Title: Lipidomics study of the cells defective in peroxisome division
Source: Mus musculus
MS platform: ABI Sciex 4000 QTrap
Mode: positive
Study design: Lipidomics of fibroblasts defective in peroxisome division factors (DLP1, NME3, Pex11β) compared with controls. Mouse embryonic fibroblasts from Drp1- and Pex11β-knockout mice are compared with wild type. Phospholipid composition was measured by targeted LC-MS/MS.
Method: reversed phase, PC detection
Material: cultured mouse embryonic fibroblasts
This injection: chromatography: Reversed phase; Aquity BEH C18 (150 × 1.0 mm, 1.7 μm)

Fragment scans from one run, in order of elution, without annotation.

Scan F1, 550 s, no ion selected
top:
497.6,523.6,524.2

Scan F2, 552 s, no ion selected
high:
466.5,496.4,497.4,522.3,522.7,523.1,711.4,784.9
top:
496.7

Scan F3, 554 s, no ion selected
top:
490.4,496.3,497.1

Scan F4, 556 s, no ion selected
high:
496.1,496.5,497.3,497.8,522.2,702.9
top:
547.0

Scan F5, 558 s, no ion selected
high:
496.2,497.3,497.5,546.4
top:
496.8,523.9

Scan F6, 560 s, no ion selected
high:
496.2,496.8,693.6,733.6,820.8
top:
497.5,523.5

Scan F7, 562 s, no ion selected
high:
496.0,530.5,578.8
top:
497.3

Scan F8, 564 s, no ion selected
high:
496.4,496.8,497.0,497.2,497.8,498.3,498.5,523.2,523.5,667.1,756.6,789.2
top:
763.1

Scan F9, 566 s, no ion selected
top:
496.5,499.1,522.2,523.2

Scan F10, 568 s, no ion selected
top:
496.6,496.8,497.1,497.3,497.9,522.4,546.8,609.3,662.8,880.4

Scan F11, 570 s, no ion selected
high:
496.2,496.6,497.2,522.8
top:
497.0,497.3

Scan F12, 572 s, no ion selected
top:
496.3,496.8,497.6,522.7,524.1,547.5
